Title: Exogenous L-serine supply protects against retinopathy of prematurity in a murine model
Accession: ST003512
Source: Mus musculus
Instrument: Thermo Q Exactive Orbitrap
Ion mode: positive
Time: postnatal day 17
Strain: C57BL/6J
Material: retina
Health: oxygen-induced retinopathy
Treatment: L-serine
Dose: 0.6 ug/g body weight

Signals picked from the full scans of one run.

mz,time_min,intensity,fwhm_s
85.939,12.10,7.3e4,14
235.024,12.12,2.3e5,15
91.686,12.12,1.2e5,9
115.539,12.12,1.2e5,19
80.318,12.12,5.7e4,8
84.688,12.15,2.3e5,11
133.998,12.15,1.9e5,17
462.162,12.15,1.7e5,19
353.844,12.15,1.5e5,17
69.895,12.15,1.3e5,12
115.540,12.15,1.3e5,13
78.360,12.15,1.1e5,9
231.097,12.15,1.1e5,8
79.042,12.15,1.1e5,12
82.129,12.15,8.0e4,19
69.896,12.15,7.0e4,13
78.361,12.15,6.8e4,9
67.159,12.15,5.9e4,10
84.059,12.17,1.4e5,16
84.689,12.17,1.1e5,8
78.359,12.19,1.8e5,34
80.050,12.19,1.2e5,9
235.092,12.19,9.8e4,12
112.039,12.19,6.2e4,8
131.047,12.21,1.7e5,9
562.154,12.23,8.1e4,10
103.956,12.25,1.4e5,14
128.018,12.25,7.1e4,21
405.008,12.25,6.7e4,7
684.094,12.25,4.1e4,5
230.157,12.27,9.2e4,13
667.081,12.27,6.4e4,12
91.029,12.27,4.8e4,16
310.257,12.27,4.2e4,8
235.912,12.30,3.0e5,26
276.118,12.30,1.2e5,17
147.010,12.30,7.2e4,31
237.910,12.30,6.9e4,20
292.006,12.30,5.8e4,9
237.015,12.30,5.3e4,12
347.936,12.30,5.0e4,8
116.071,12.32,3.1e5,29
144.101,12.32,2.9e5,12
174.087,12.32,1.7e5,20
203.102,12.32,1.4e5,8
335.072,12.32,9.7e4,9
130.063,12.32,7.9e4,9
146.081,12.32,4.8e4,21
103.039,12.32,4.2e4,9
82.053,12.32,3.7e4,11
190.143,12.32,3.7e4,18
219.004,12.34,1.4e5,9
262.102,12.34,1.1e5,11
147.983,12.34,7.5e4,29
123.964,12.34,3.9e4,25
200.997,12.37,1.6e5,19
156.042,12.37,5.3e4,9
72.056,12.37,5.1e4,14
273.036,12.37,4.8e4,13
218.126,12.37,3.9e4,8
98.984,12.39,2.2e5,16
243.026,12.39,7.1e4,8
264.039,12.39,7.1e4,11
303.046,12.39,6.4e4,11
357.212,12.39,5.7e4,14
158.081,12.39,5.3e4,10
90.092,12.39,5.3e4,26
163.071,12.39,5.0e4,10
360.059,12.39,4.8e4,8
427.902,12.39,4.1e4,7
74.061,12.41,1.1e5,34
168.076,12.41,1.1e5,21
280.963,12.41,1.1e5,15
378.070,12.41,8.7e4,11
81.045,12.41,7.2e4,81
192.032,12.41,7.0e4,19
216.062,12.41,5.3e4,10
132.183,12.41,3.6e4,7
107.060,12.41,3.4e4,14
335.063,12.41,3.3e4,11
327.007,12.41,3.2e4,21
245.060,12.43,1.6e5,10
205.081,12.43,9.3e4,16
256.927,12.43,9.3e4,15
252.143,12.43,8.6e4,19
336.893,12.43,6.9e4,12
163.132,12.43,6.5e4,33
203.138,12.43,6.0e4,10
416.859,12.43,4.5e4,8
183.098,12.43,3.0e4,9
233.149,12.43,2.8e4,8
170.057,12.45,1.9e5,12
414.116,12.45,1.6e5,7
198.027,12.45,1.2e5,11
88.040,12.45,6.5e4,6
125.071,12.45,6.5e4,23
288.118,12.45,4.4e4,17
114.055,12.45,4.2e4,18
102.055,12.47,2.6e5,11
451.166,12.47,1.9e5,7
